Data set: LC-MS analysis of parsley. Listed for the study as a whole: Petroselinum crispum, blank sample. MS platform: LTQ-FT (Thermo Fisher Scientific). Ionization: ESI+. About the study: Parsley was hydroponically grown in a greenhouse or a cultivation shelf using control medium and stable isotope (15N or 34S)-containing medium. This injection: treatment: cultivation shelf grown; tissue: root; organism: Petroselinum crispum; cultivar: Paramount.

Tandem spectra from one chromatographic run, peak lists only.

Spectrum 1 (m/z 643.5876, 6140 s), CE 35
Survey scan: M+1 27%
data = {284.289: 67, 320.202: 77, 339.096: 74, 363.159: 150, 371.438: 89, 431.690: 98, 433.803: 103, 498.736: 116, 505.499: 91, 512.750: 68, 514.609: 114, 532.483: 109, 556.462: 81, 557.650: 108, 558.581: 73, 561.605: 122, 575.270: 73, 585.403: 130, 587.661: 71, 597.622: 97, 600.602: 90, 608.344: 188, 612.647: 204, 616.778: 103, 625.505: 857, 626.519: 999, 627.570: 683, 635.250: 126}

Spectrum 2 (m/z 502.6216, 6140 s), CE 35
data = {157.094: 102, 194.085: 99, 235.908: 206, 263.002: 111, 276.269: 85, 277.943: 107, 299.233: 100, 351.119: 98, 354.388: 120, 359.687: 94, 374.348: 92, 375.337: 92, 389.476: 143, 390.430: 182, 403.893: 204, 415.749: 83, 443.539: 241, 445.902: 270, 447.842: 111, 456.147: 226, 457.758: 208, 459.385: 89, 466.156: 119, 474.427: 165, 475.354: 152, 484.414: 999, 485.468: 134, 496.928: 86}

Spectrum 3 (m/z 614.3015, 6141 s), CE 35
data = {307.367: 303, 315.177: 96, 335.324: 86, 347.275: 128, 379.344: 98, 403.151: 103, 483.389: 81, 493.358: 96, 499.476: 152, 509.269: 90, 514.364: 128, 521.734: 122, 525.394: 107, 539.278: 148, 554.500: 184, 555.404: 150, 567.585: 412, 568.584: 103, 569.550: 221, 577.505: 139, 578.568: 119, 581.393: 119, 582.343: 104, 585.747: 82, 586.712: 214, 595.569: 999, 596.583: 400, 597.594: 159}

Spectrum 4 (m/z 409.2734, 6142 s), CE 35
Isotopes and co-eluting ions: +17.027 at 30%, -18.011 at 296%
data = {183.166: 74, 191.151: 32, 195.099: 52, 197.153: 33, 215.242: 68, 225.191: 36, 243.286: 116, 333.330: 46, 351.313: 148, 363.302: 41, 373.266: 61, 377.315: 70, 381.334: 44, 391.356: 999, 392.332: 46}

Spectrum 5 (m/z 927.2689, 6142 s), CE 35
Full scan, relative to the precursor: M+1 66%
data = {280.883: 191, 355.165: 494, 357.063: 183, 429.004: 270, 431.125: 405, 485.515: 190, 537.314: 169, 591.441: 175, 597.451: 298, 633.807: 166, 653.884: 186, 715.063: 172, 750.170: 200, 772.537: 205, 782.338: 230, 810.694: 171, 827.677: 171, 834.565: 196, 857.386: 218, 859.441: 168, 867.957: 228, 880.202: 271, 880.833: 197, 882.568: 271, 890.406: 385, 891.108: 261, 908.600: 999, 910.042: 404}

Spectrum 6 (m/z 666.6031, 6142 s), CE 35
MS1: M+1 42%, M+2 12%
data = {246.236: 144, 289.269: 158, 369.176: 267, 371.371: 234, 375.115: 176, 387.127: 273, 391.672: 184, 399.346: 167, 417.213: 126, 440.217: 143, 443.305: 230, 447.547: 118, 461.424: 135, 514.215: 135, 553.698: 180, 569.709: 133, 598.438: 415, 608.771: 418, 609.528: 118, 623.347: 347, 626.066: 303, 632.629: 391, 639.900: 150, 641.673: 118, 643.509: 222, 649.883: 851, 650.802: 999, 651.649: 291}

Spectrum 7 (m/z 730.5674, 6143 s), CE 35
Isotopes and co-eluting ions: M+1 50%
data = {272.772: 100, 340.154: 133, 351.174: 166, 365.795: 147, 376.263: 170, 437.332: 120, 442.513: 123, 463.477: 203, 478.363: 182, 525.322: 180, 534.670: 207, 550.736: 106, 552.549: 238, 593.528: 181, 625.966: 144, 641.558: 93, 665.601: 230, 668.890: 233, 674.533: 206, 675.433: 164, 684.353: 237, 686.475: 214, 689.542: 119, 697.405: 130, 702.676: 175, 711.694: 582, 712.661: 999, 713.746: 257}

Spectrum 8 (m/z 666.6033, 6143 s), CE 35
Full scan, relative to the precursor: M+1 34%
data = {243.301: 86, 379.113: 77, 388.224: 86, 389.998: 102, 397.345: 161, 403.409: 122, 441.304: 77, 459.482: 122, 460.295: 114, 461.503: 66, 465.498: 62, 486.482: 262, 497.310: 199, 501.167: 253, 508.313: 66, 511.170: 137, 521.522: 67, 527.472: 178, 606.528: 140, 608.786: 258, 609.509: 396, 610.498: 443, 620.890: 99, 625.643: 73, 638.598: 194, 648.264: 999, 649.118: 277, 649.968: 80}

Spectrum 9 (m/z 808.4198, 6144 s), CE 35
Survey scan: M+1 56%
data = {463.336: 45, 491.386: 101, 501.341: 33, 548.379: 47, 566.343: 999, 578.323: 59, 613.484: 50, 630.345: 50, 705.559: 36, 733.468: 183, 789.562: 50, 790.540: 50}

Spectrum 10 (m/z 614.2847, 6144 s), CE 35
data = {288.319: 106, 335.394: 180, 381.399: 139, 387.310: 167, 413.375: 145, 427.233: 155, 431.460: 107, 483.482: 110, 491.512: 120, 510.857: 147, 521.495: 133, 525.087: 187, 537.554: 190, 539.370: 233, 542.403: 134, 551.644: 112, 552.469: 146, 553.573: 289, 555.523: 140, 567.687: 425, 568.706: 195, 569.399: 198, 570.542: 115, 578.553: 110, 585.102: 125, 595.457: 999, 596.470: 786, 597.556: 339}

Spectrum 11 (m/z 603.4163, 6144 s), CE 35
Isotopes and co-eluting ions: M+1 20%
data = {328.722: 61, 343.251: 211, 344.382: 101, 345.323: 100, 391.464: 92, 409.485: 84, 413.016: 58, 425.281: 637, 426.277: 999, 430.813: 63, 439.323: 60, 443.528: 77, 464.452: 80, 498.944: 92, 515.569: 69, 528.885: 63, 531.505: 60, 543.794: 103, 544.616: 74, 545.678: 172, 557.659: 110, 559.651: 84, 566.169: 63, 568.367: 71, 574.139: 102, 584.552: 707, 585.474: 882, 586.472: 238}

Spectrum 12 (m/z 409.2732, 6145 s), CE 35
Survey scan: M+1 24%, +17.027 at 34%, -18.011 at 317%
data = {243.179: 61, 351.294: 80, 373.254: 31, 377.379: 38, 381.314: 35, 391.287: 999, 392.320: 34}

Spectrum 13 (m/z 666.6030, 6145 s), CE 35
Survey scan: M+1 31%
data = {250.110: 76, 260.132: 111, 309.346: 126, 337.060: 147, 355.987: 87, 417.092: 94, 419.435: 96, 461.523: 140, 472.508: 156, 492.437: 69, 514.522: 150, 515.467: 146, 528.374: 96, 545.339: 76, 568.269: 86, 576.470: 148, 586.370: 71, 588.544: 124, 592.784: 102, 608.763: 122, 610.419: 133, 621.618: 107, 638.300: 106, 647.673: 999, 648.346: 638, 648.957: 572, 649.738: 258, 652.639: 191}

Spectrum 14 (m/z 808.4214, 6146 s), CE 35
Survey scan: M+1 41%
data = {388.295: 87, 431.371: 31, 491.324: 73, 501.452: 53, 516.612: 34, 548.362: 58, 566.447: 999, 578.486: 58, 613.579: 101, 630.354: 68, 705.425: 64, 715.578: 36, 733.442: 116, 762.532: 37, 789.481: 30, 790.599: 107}

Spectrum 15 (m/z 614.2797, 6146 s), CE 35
data = {282.263: 88, 289.336: 84, 296.321: 90, 351.164: 98, 409.155: 151, 423.165: 97, 461.314: 134, 469.441: 78, 497.338: 79, 499.215: 85, 500.478: 122, 521.582: 96, 525.292: 126, 538.450: 95, 544.210: 134, 545.507: 139, 553.686: 170, 555.537: 213, 557.175: 76, 567.406: 345, 568.540: 154, 571.728: 93, 577.699: 119, 581.592: 175, 586.845: 89, 595.548: 999, 596.687: 481, 597.503: 250}

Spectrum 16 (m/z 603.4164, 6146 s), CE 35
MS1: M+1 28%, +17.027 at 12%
data = {289.316: 60, 343.329: 120, 425.343: 439, 426.371: 999, 427.307: 62, 449.497: 66, 450.292: 70, 464.324: 74, 489.513: 69, 513.776: 63, 514.697: 55, 529.022: 90, 531.001: 63, 535.436: 71, 541.559: 62, 543.629: 74, 544.605: 108, 545.545: 144, 553.326: 65, 557.377: 184, 559.413: 91, 566.502: 53, 567.442: 114, 573.527: 60, 575.660: 65, 584.520: 645, 585.551: 759, 586.754: 112}

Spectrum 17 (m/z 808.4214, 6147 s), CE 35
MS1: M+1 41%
data = {388.309: 38, 431.414: 37, 491.281: 127, 501.486: 59, 548.373: 55, 549.434: 31, 560.532: 30, 566.383: 999, 567.346: 208, 578.431: 38, 613.656: 60, 630.382: 30, 733.467: 78, 790.525: 58}

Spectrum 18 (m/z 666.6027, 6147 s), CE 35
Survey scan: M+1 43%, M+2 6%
data = {313.177: 81, 360.977: 80, 383.982: 80, 401.260: 114, 445.784: 91, 465.693: 121, 467.535: 207, 470.789: 100, 487.904: 170, 489.223: 77, 498.599: 83, 526.604: 83, 528.076: 153, 534.261: 148, 539.818: 73, 548.011: 181, 552.657: 157, 554.237: 105, 607.715: 180, 608.490: 141, 609.310: 111, 610.581: 248, 620.695: 203, 635.813: 161, 637.374: 124, 647.762: 989, 648.607: 999, 649.491: 703}

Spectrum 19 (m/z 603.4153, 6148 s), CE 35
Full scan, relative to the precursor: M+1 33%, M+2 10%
data = {345.417: 48, 409.389: 793, 425.279: 101, 426.336: 272, 427.441: 35, 545.611: 39, 584.647: 286, 585.467: 999, 586.440: 72}

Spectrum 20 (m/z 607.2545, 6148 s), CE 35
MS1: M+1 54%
data = {487.304: 39, 519.408: 149, 529.412: 31, 547.399: 999, 548.444: 93, 561.386: 38, 575.435: 42, 579.374: 880, 580.458: 93, 588.600: 48, 589.464: 73}

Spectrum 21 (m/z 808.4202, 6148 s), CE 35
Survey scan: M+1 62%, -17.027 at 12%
data = {405.461: 35, 430.322: 32, 491.265: 102, 500.334: 30, 501.482: 50, 534.428: 40, 566.430: 999, 578.517: 39, 613.552: 92, 705.366: 49, 733.611: 70, 790.440: 81}

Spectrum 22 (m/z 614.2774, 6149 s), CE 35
data = {312.197: 111, 315.217: 94, 351.276: 79, 357.361: 111, 391.301: 104, 413.350: 106, 432.819: 84, 452.513: 90, 470.572: 83, 473.358: 93, 491.659: 84, 493.334: 106, 509.236: 102, 515.017: 80, 521.788: 104, 525.488: 179, 539.210: 106, 553.429: 108, 555.431: 248, 567.585: 507, 569.601: 78, 570.583: 106, 581.826: 82, 584.331: 131, 585.645: 212, 595.583: 999, 596.573: 262, 597.532: 238}

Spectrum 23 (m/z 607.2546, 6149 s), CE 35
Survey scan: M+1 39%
data = {487.409: 36, 519.371: 146, 533.421: 35, 547.392: 999, 548.505: 114, 561.375: 48, 575.356: 47, 579.367: 930, 580.488: 110, 588.662: 44, 589.460: 47}

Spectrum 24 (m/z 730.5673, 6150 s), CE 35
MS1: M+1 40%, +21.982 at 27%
data = {342.708: 122, 366.888: 178, 375.400: 192, 409.669: 207, 418.489: 237, 432.836: 111, 457.415: 281, 474.042: 125, 475.175: 146, 516.344: 170, 527.597: 244, 558.597: 234, 573.717: 190, 604.260: 438, 614.667: 153, 627.675: 197, 631.982: 174, 637.058: 425, 662.690: 154, 671.615: 412, 678.659: 189, 684.687: 580, 686.701: 757, 703.121: 122, 711.788: 337, 712.833: 999, 713.720: 361, 721.824: 193}

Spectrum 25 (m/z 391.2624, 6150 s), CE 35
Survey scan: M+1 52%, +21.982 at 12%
data = {171.164: 71, 193.036: 85, 195.191: 83, 199.166: 143, 211.126: 73, 213.214: 75, 225.181: 129, 235.156: 383, 236.147: 687, 237.126: 144, 261.185: 72, 265.141: 79, 277.325: 90, 279.286: 72, 293.236: 96, 305.266: 96, 307.261: 102, 321.374: 82, 331.299: 94, 333.263: 243, 335.372: 535, 345.275: 173, 347.677: 140, 348.342: 778, 349.357: 199, 363.309: 999, 372.286: 71, 373.351: 938}

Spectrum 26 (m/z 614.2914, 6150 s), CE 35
data = {371.420: 67, 381.352: 83, 401.213: 69, 409.270: 74, 425.372: 73, 429.431: 77, 431.276: 87, 441.459: 77, 448.365: 110, 449.304: 97, 455.339: 71, 475.423: 122, 493.503: 80, 499.384: 113, 514.333: 86, 525.488: 70, 539.303: 107, 551.758: 89, 554.456: 82, 555.529: 160, 556.677: 88, 567.627: 234, 582.074: 69, 583.510: 82, 585.540: 135, 595.554: 999, 596.624: 456, 597.574: 134}

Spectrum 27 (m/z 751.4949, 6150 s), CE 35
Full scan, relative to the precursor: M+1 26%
data = {247.035: 321, 267.305: 249, 291.993: 346, 347.337: 192, 359.697: 267, 385.433: 180, 421.400: 320, 461.530: 234, 491.386: 307, 519.481: 192, 523.502: 359, 524.723: 194, 529.299: 437, 531.288: 308, 550.341: 200, 551.139: 213, 554.441: 274, 569.665: 505, 579.486: 308, 639.553: 363, 651.626: 222, 679.711: 205, 692.561: 217, 704.742: 323, 715.429: 189, 732.770: 262, 733.641: 999, 743.542: 368}

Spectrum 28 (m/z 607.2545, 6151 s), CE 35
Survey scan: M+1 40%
data = {487.377: 35, 519.382: 173, 529.446: 36, 547.395: 999, 548.393: 108, 575.482: 36, 579.401: 938, 580.423: 104, 589.421: 77}

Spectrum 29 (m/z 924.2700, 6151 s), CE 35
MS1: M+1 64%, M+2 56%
data = {351.217: 242, 373.329: 204, 461.850: 189, 491.372: 213, 519.394: 119, 529.533: 223, 531.457: 228, 537.433: 150, 545.282: 231, 593.578: 188, 595.404: 136, 604.988: 156, 621.571: 155, 679.175: 163, 685.534: 120, 691.744: 151, 735.803: 131, 739.329: 123, 792.026: 114, 803.638: 999, 821.988: 137, 842.548: 255, 863.723: 450, 865.984: 264, 877.785: 144, 879.481: 186, 905.912: 611, 906.981: 277}

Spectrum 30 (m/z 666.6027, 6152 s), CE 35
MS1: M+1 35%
data = {271.294: 62, 276.947: 46, 314.279: 34, 341.280: 117, 389.384: 42, 390.773: 49, 397.473: 33, 419.080: 35, 443.218: 32, 465.186: 39, 483.434: 56, 539.148: 46, 551.503: 32, 569.791: 38, 579.356: 40, 581.556: 67, 583.904: 82, 588.128: 65, 611.791: 43, 621.474: 60, 624.922: 41, 625.714: 174, 631.753: 58, 643.337: 52, 644.824: 43, 646.187: 32, 648.832: 999, 649.668: 163}
